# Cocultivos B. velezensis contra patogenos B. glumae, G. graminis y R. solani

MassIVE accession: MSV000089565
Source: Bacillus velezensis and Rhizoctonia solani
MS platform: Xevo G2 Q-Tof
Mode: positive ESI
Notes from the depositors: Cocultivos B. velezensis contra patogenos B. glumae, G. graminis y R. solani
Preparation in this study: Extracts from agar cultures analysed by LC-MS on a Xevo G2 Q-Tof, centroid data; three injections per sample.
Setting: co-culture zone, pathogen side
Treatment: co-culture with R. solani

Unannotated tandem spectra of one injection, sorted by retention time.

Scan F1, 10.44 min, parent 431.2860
149.027   1000
238.090   72
242.044   83
252.071   244
266.091   125
274.061   114
276.054   90
286.033   203
287.167   165
300.056   125
302.070   173
326.978   107
327.974   155
431.282   469

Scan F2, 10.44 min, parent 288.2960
70.070   58
71.091   125
88.078   1000
102.090   63
106.090   233
108.056   75
119.101   93
132.904   63
139.951   75
178.961   206
180.089   63
205.022   80
214.135   123
226.254   70

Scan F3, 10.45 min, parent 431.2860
120.979   174
121.031   125
138.989   190
149.029   1000
238.049   252
240.048   146
252.072   223
256.149   171
266.083   232
286.036   186
287.171   121
302.064   192
326.971   623
431.286   499

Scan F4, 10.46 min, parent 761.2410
73.049   168
147.069   444
149.049   366
207.036   167
221.090   278
281.057   1000
282.059   610
283.054   725
326.974   201
328.972   186
341.023   285
342.025   192
343.022   350
551.514   133

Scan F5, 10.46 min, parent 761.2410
73.050   128
147.070   414
149.050   332
207.037   172
221.090   336
222.090   142
281.057   1000
282.058   524
283.056   723
326.976   232
328.968   167
341.025   365
342.023   228
343.022   379

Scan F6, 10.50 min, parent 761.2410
73.050   143
147.069   380
149.050   333
207.038   143
221.089   280
267.007   201
281.057   1000
282.058   500
283.053   784
326.975   246
328.971   136
341.025   316
342.025   269
343.025   340

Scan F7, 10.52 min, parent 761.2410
147.070   597
149.050   349
207.037   194
221.089   346
223.087   147
267.009   167
281.056   1000
282.058   491
283.055   653
326.976   209
328.970   195
341.022   332
342.025   220
343.024   319

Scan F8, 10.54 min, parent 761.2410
73.049   148
147.069   478
149.049   380
207.037   234
221.089   378
223.085   143
281.057   1000
282.058   609
283.054   711
326.972   223
328.970   187
341.024   305
342.025   239
343.020   403

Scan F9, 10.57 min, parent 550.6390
85.106   7
296.334   9
298.352   154
299.361   49
550.637   1000

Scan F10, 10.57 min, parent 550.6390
296.342   5
298.352   188
299.356   33
300.355   9
468.041   5
550.636   1000

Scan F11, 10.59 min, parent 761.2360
147.070   449
148.071   138
149.051   290
207.039   240
221.090   282
223.086   187
281.057   1000
282.057   552
283.054   697
326.979   213
328.971   188
341.024   319
342.026   256
343.023   369

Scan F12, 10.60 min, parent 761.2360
73.050   139
147.070   475
149.050   280
207.035   182
221.090   304
223.086   151
281.057   1000
282.059   497
283.055   543
326.972   163
328.968   154
341.024   325
342.025   225
343.025   335
